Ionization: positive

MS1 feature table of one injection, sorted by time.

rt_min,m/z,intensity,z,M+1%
15.06,720.725,9.1e0,-,-
15.07,142.994,4.1e1,-,-
15.07,604.583,2.6e1,-,-
15.07,632.613,2.4e1,-,-
15.07,532.492,2.0e1,-,-
15.07,167.992,1.6e1,-,-
15.07,611.643,1.5e1,-,-
15.07,354.937,1.0e1,-,-
15.08,648.646,2.6e1,-,-
15.08,546.512,1.9e1,-,-
15.08,154.972,1.7e1,-,-
15.08,558.512,1.7e1,-,-
15.08,314.283,1.4e1,-,-
15.09,496.495,2.9e1,-,-
15.09,548.523,2.4e1,-,-
15.09,526.432,1.2e1,-,-
15.09,494.478,2.5e1,-,-
15.09,525.523,2.1e1,-,-
15.09,100.962,2.1e1,-,-
15.09,338.347,1.7e1,-,-
15.10,564.557,3.0e1,-,-
15.10,101.969,1.8e1,-,-
15.10,495.479,1.3e1,-,-
15.10,113.518,1.2e1,-,-
15.10,485.296,1.2e1,-,-
15.10,429.332,9.1e0,-,-
15.11,117.965,2.6e1,-,-
15.11,508.490,2.6e1,-,-
15.11,618.594,2.4e1,-,-
15.11,492.470,1.7e1,-,-
15.11,540.441,1.0e1,-,-
15.12,101.074,5.4e1,-,-
15.12,241.896,2.7e1,-,-
15.12,596.610,2.7e1,-,-
15.12,660.638,2.1e1,-,-
15.12,103.958,1.1e1,-,-
15.12,691.663,1.0e1,-,-
15.13,552.557,3.4e1,-,-
15.13,518.480,1.6e1,-,-
15.13,597.636,1.2e1,-,-
15.13,483.477,1.1e1,-,-
15.13,215.892,1.1e1,-,-
15.13,442.439,8.3e0,-,-
15.14,223.992,4.2e1,-,-
15.14,574.534,2.8e1,-,-
15.14,510.511,2.8e1,-,-
15.14,554.578,2.6e1,-,-
15.14,494.811,2.4e1,-,-
15.14,631.602,1.4e1,-,-
15.14,457.349,1.0e1,-,-
15.14,505.456,1.0e1,-,-
15.14,499.511,9.1e0,-,-
15.15,145.958,4.8e1,-,-
15.15,604.593,3.0e1,1,41
15.15,524.525,3.3e1,-,-
15.15,520.490,2.9e1,-,-
15.15,576.552,2.9e1,-,-
15.15,540.549,2.9e1,-,-
15.15,538.540,2.9e1,-,-
15.15,506.469,1.8e1,-,-
15.15,635.635,1.5e1,-,-
15.15,102.507,1.3e1,-,-
15.15,247.883,1.2e1,-,-
15.16,624.644,2.6e1,-,-
15.16,256.920,2.5e1,-,-
15.16,244.891,2.4e1,-,-
15.16,582.599,2.4e1,-,-
15.16,621.624,2.4e1,-,-
15.16,581.582,1.9e1,-,-
15.16,666.678,1.6e1,-,-
15.16,715.211,1.5e1,-,-
15.16,137.971,1.3e1,-,-
15.17,245.887,5.2e1,-,-
15.17,564.549,3.5e1,-,-
15.17,566.561,3.2e1,-,-
15.17,586.543,1.4e1,-,-
15.17,542.564,1.1e1,-,-
15.18,101.011,4.3e1,-,-
15.18,594.606,3.5e1,-,-
15.18,618.603,2.5e1,-,-
15.18,535.511,1.8e1,-,-
15.18,207.026,9.1e0,-,-
15.19,522.504,3.6e1,-,-
15.19,110.020,2.8e1,-,-
15.19,551.552,2.7e1,-,-
15.19,496.493,2.7e1,-,-
15.19,241.889,2.4e1,-,-
15.19,113.966,1.9e1,-,-
15.19,480.452,1.7e1,-,-
15.19,615.567,1.5e1,-,-
15.19,465.255,1.1e1,-,-
15.19,641.588,1.0e1,-,-
15.20,165.995,4.8e1,-,-
15.20,142.992,3.4e1,-,-
15.20,620.615,3.4e1,-,-
15.20,313.912,2.2e1,-,-
15.20,664.667,2.0e1,-,-
15.20,511.515,1.5e1,-,-
15.20,124.969,1.5e1,-,-
15.20,357.260,1.2e1,-,-
15.20,592.591,2.6e1,-,-
15.20,558.508,1.7e1,-,-
15.20,518.467,1.5e1,-,-
15.20,927.259,1.3e1,-,-
15.20,547.513,1.0e1,-,-
15.20,131.535,1.0e1,-,-
15.21,596.617,3.1e1,-,-
15.21,588.555,2.9e1,-,-
15.21,156.996,2.2e1,-,-
15.21,593.597,2.1e1,-,-
15.21,690.693,2.0e1,-,-
15.21,523.512,1.8e1,-,-
15.22,186.986,5.3e1,-,-
15.22,600.554,2.4e1,-,-
15.22,102.013,9.1e0,-,-
15.23,580.587,3.8e1,-,-
15.23,606.590,3.7e1,-,-
15.23,117.963,3.4e1,-,-
15.23,618.596,2.9e1,-,-
15.23,579.573,2.0e1,-,-
15.23,570.611,1.1e1,-,-
15.23,187.982,1.0e1,-,-
15.24,622.632,3.5e1,-,-
15.24,534.502,2.9e1,-,-
15.24,429.317,1.6e1,-,-
15.25,524.520,3.9e1,-,-
15.25,146.983,2.6e1,-,-
15.25,100.961,2.6e1,-,-
15.25,604.579,2.6e1,-,-
15.25,658.631,2.0e1,-,-
15.25,575.546,1.9e1,-,-
15.25,182.198,1.9e1,-,-
15.25,666.698,1.6e1,-,-
15.25,682.630,1.5e1,-,-
15.25,663.661,1.5e1,-,-
15.25,103.961,1.5e1,-,-
15.26,538.537,4.2e1,-,-
15.26,582.596,3.2e1,-,-
15.26,602.569,2.5e1,-,-
15.26,704.709,2.0e1,-,-
15.26,572.521,1.9e1,-,-
15.26,542.556,1.8e1,-,-
15.26,385.301,1.5e1,-,-
15.26,689.692,1.2e1,-,-
15.26,285.918,1.2e1,-,-
15.26,149.028,1.0e1,-,-
15.26,142.996,3.3e1,-,-
15.26,619.611,2.0e1,-,-
15.26,137.966,1.8e1,-,-
15.26,700.687,1.0e1,-,-
15.27,568.583,3.3e1,-,-
15.27,560.524,3.0e1,-,-
15.27,628.571,1.8e1,-,-
15.27,928.265,1.2e1,-,-
15.27,124.091,1.0e1,-,-
15.27,526.426,9.1e0,-,-
15.28,145.960,5.3e1,-,-
15.28,245.887,4.3e1,-,-
15.28,101.509,4.2e1,-,-
15.28,645.617,1.5e1,-,-
15.28,518.487,1.5e1,-,-
15.28,625.673,1.3e1,-,-
15.28,527.540,1.3e1,-,-
15.28,613.551,1.2e1,-,-
15.29,590.572,3.4e1,-,-
15.29,508.489,2.9e1,-,-
15.29,156.993,1.9e1,-,-
15.29,706.735,1.3e1,-,-
15.29,927.239,1.2e1,-,-
15.29,438.385,1.0e1,-,-
15.30,564.553,4.5e1,-,-
15.30,510.508,4.2e1,-,-
15.30,540.556,3.5e1,-,-
15.30,546.499,2.9e1,-,-
15.30,244.892,2.7e1,-,-
15.30,637.654,2.1e1,-,-
15.30,692.703,1.9e1,-,-
15.30,125.975,1.4e1,-,-
15.30,113.520,1.3e1,-,-
15.30,759.554,1.2e1,-,-
15.30,559.517,1.0e1,-,-
15.31,552.556,5.0e1,-,-
15.31,453.787,3.4e1,-,-
15.31,563.537,2.7e1,-,-
15.31,586.541,2.0e1,-,-
15.31,675.650,1.9e1,-,-
15.31,470.476,1.6e1,-,-
15.31,284.913,4.4e1,-,-
15.31,566.573,4.1e1,1,59
15.31,138.982,3.8e1,-,-
15.31,507.278,3.5e1,-,-
15.31,114.017,3.2e1,-,-
15.31,670.626,1.6e1,-,-
15.31,385.294,1.1e1,-,-
15.32,608.613,3.5e1,-,-
15.32,581.591,3.2e1,-,-
15.32,674.672,2.0e1,-,-
15.32,689.671,1.7e1,-,-
15.32,714.700,1.2e1,-,-
15.32,657.615,1.2e1,-,-
15.32,217.109,9.1e0,-,-
15.34,524.526,4.7e1,-,-
15.34,101.012,3.4e1,-,-
15.34,604.589,3.3e1,-,-
15.34,482.470,1.9e1,-,-
15.34,343.817,9.1e0,-,-
15.35,526.534,3.0e1,-,-
15.35,616.589,2.9e1,-,-
15.35,600.556,2.6e1,-,-
15.35,481.324,2.5e1,-,-
15.35,666.668,1.7e1,-,-
15.35,539.195,9.5e0,-,-
15.36,608.624,3.9e1,-,-
15.36,576.552,3.4e1,-,-
15.36,520.493,3.2e1,1,51
15.36,241.893,2.2e1,-,-
15.36,686.668,1.7e1,-,-
15.36,101.967,1.6e1,-,-
15.36,575.536,1.5e1,-,-
15.36,928.240,1.2e1,-,-
15.36,554.444,8.7e0,-,-
15.37,522.512,3.7e1,-,-
15.37,526.542,3.3e1,-,-
15.37,338.347,3.2e1,-,-
15.37,509.489,2.3e1,-,-
15.37,506.478,2.0e1,-,-
15.37,113.969,1.8e1,-,-
15.37,456.463,1.3e1,-,-
15.37,545.487,1.2e1,-,-
15.37,399.306,1.1e1,-,-
15.37,540.547,4.4e1,-,-
15.37,182.192,2.3e1,-,-
15.37,544.495,1.5e1,-,-
15.37,112.089,1.5e1,-,-
15.37,313.908,1.4e1,-,-
15.38,550.542,4.8e1,-,-
15.38,618.601,3.8e1,-,-
15.38,558.514,2.0e1,-,-
15.38,492.459,1.9e1,-,-
15.38,154.975,1.7e1,-,-
15.38,528.554,1.5e1,-,-
15.39,538.541,4.7e1,-,-
15.39,634.621,3.8e1,-,-
15.39,632.613,3.2e1,-,-
15.39,512.518,2.5e1,-,-
15.39,637.650,2.5e1,-,-
15.39,146.985,2.4e1,-,-
15.39,556.577,1.9e1,-,-
15.39,507.477,9.1e0,-,-
15.40,566.568,5.0e1,-,-
15.40,650.664,2.7e1,-,-
15.40,532.488,2.7e1,-,-
15.40,602.575,2.4e1,-,-
15.40,668.623,1.8e1,-,-
15.40,513.516,1.4e1,-,-
15.41,612.531,1.3e1,-,-
15.42,630.597,2.9e1,-,-
15.42,605.593,2.6e1,-,-
15.42,593.599,2.0e1,-,-
15.42,617.588,1.8e1,-,-
15.42,137.966,1.2e1,-,-
15.42,131.534,9.1e0,-,-
15.42,742.725,8.4e0,-,-
15.42,507.273,4.4e1,-,-
15.42,588.560,3.3e1,-,-
15.42,648.639,3.1e1,-,-
15.42,563.537,2.9e1,-,-
15.42,758.579,2.6e1,-,-
15.42,659.631,1.9e1,-,-
15.42,698.641,1.7e1,-,-
15.42,158.970,1.3e1,-,-
15.43,634.628,4.5e1,-,-
15.43,574.541,4.0e1,-,-
15.43,534.511,3.8e1,-,-
15.43,498.513,2.9e1,-,-
15.43,690.689,2.0e1,-,-
15.43,570.598,2.0e1,-,-
15.43,124.970,1.6e1,-,-
15.43,675.680,1.5e1,-,-
15.43,497.498,1.5e1,-,-
15.43,626.561,1.5e1,-,-
15.43,111.281,1.1e1,-,-
15.43,224.999,9.1e0,-,-
15.44,284.914,3.3e1,-,-
15.44,572.522,3.2e1,-,-
15.44,642.603,2.6e1,-,-
15.44,633.620,2.4e1,-,-
15.44,587.542,1.6e1,-,-
15.44,712.684,1.6e1,-,-
15.44,445.334,1.5e1,-,-
15.45,635.637,3.0e1,-,-
15.45,498.501,2.4e1,-,-
15.46,245.889,3.8e1,-,-
15.46,616.570,3.7e1,-,-
15.46,603.568,2.4e1,-,-
15.46,244.892,2.3e1,-,-
15.46,561.529,1.8e1,-,-
15.47,524.519,4.9e1,-,-
15.47,522.512,3.9e1,-,-
15.47,512.530,3.6e1,-,-
15.47,715.198,2.3e1,-,-
15.47,575.542,2.0e1,-,-
15.47,667.680,1.5e1,-,-
15.47,714.695,1.5e1,-,-
15.47,601.554,1.3e1,-,-
15.47,438.380,8.6e0,-,-
15.47,638.645,3.7e1,-,-
15.47,589.546,2.6e1,-,-
15.47,496.496,2.5e1,-,-
15.47,635.623,2.3e1,-,-
15.47,702.699,1.8e1,-,-
15.47,113.965,1.3e1,-,-
15.47,105.960,1.1e1,-,-
15.47,302.901,1.1e1,-,-
15.47,341.269,9.1e0,-,-
15.48,630.604,2.9e1,-,-
15.48,567.568,2.6e1,-,-
15.48,685.656,1.5e1,-,-
15.49,186.986,4.8e1,-,-
15.49,562.538,4.6e1,-,-
15.49,556.590,2.5e1,-,-
15.49,541.560,1.9e1,-,-
15.49,182.194,1.9e1,-,-
15.49,156.996,1.5e1,-,-
15.49,391.293,1.3e1,-,-
15.49,188.981,1.3e1,-,-
15.50,576.557,4.8e1,-,-
15.50,554.565,4.0e1,-,-
15.50,313.267,3.5e1,-,-
15.50,646.625,3.4e1,-,-
15.50,609.619,3.0e1,-,-
15.50,507.283,2.4e1,-,-
15.50,468.468,2.1e1,-,-
15.50,573.505,1.4e1,-,-
15.50,102.092,9.1e0,-,-
15.51,596.602,3.9e1,-,-
15.51,621.627,2.7e1,-,-
15.51,539.548,2.6e1,-,-
15.51,100.961,2.1e1,-,-
15.51,625.642,2.0e1,-,-
15.51,611.632,1.9e1,-,-
15.51,657.615,1.8e1,-,-
15.51,724.661,1.2e1,-,-
15.51,654.693,1.2e1,-,-
15.52,604.590,3.8e1,-,-
15.52,512.516,3.1e1,-,-
15.52,623.632,2.4e1,-,-
15.52,561.518,1.9e1,-,-
15.52,401.299,1.7e1,-,-
15.52,113.517,9.1e0,-,-
15.53,572.531,2.0e1,-,-
15.53,631.599,1.9e1,-,-
15.53,401.288,1.8e1,-,-
15.53,643.599,1.8e1,-,-
15.53,675.664,1.6e1,-,-
15.53,654.585,1.3e1,-,-
15.53,538.536,4.7e1,-,-
15.53,537.526,3.2e1,-,-
15.53,523.515,2.4e1,-,-
15.53,504.473,1.3e1,-,-
15.54,524.528,4.4e1,1,49
15.54,758.585,3.3e1,-,-
15.54,142.992,3.1e1,-,-
15.54,605.585,2.8e1,-,-
15.54,595.600,2.6e1,-,-
15.54,182.197,2.0e1,-,-
15.54,928.264,1.8e1,-,-
15.54,149.029,1.2e1,-,-
15.54,639.168,1.1e1,-,-
15.54,746.571,9.1e0,-,-
15.55,536.528,5.2e1,-,-
15.55,548.524,4.5e1,1,50
15.55,588.553,3.7e1,-,-
15.55,520.494,3.3e1,-,-
15.55,565.553,3.3e1,-,-
15.55,607.605,3.0e1,-,-
15.55,656.629,2.1e1,-,-
15.55,706.717,2.0e1,-,-
15.55,613.570,1.8e1,-,-
15.55,117.963,1.6e1,-,-
15.55,468.456,1.5e1,-,-
15.56,542.560,2.5e1,-,-
15.56,587.537,1.9e1,-,-
15.56,642.606,1.8e1,-,-
15.57,510.503,3.9e1,-,-
15.57,619.599,3.3e1,-,-
15.57,593.580,2.7e1,-,-
15.57,553.562,2.5e1,-,-
15.57,453.795,2.3e1,-,-
15.57,700.680,2.0e1,-,-
15.57,558.513,2.0e1,-,-
15.57,443.344,1.2e1,-,-
15.57,131.535,8.1e0,-,-
15.58,284.916,3.5e1,-,-
15.58,496.492,2.8e1,-,-
15.58,498.498,2.3e1,-,-
15.58,690.692,2.0e1,-,-
15.58,102.129,1.5e1,-,-
15.58,124.966,1.4e1,-,-
15.58,692.694,2.4e1,-,-
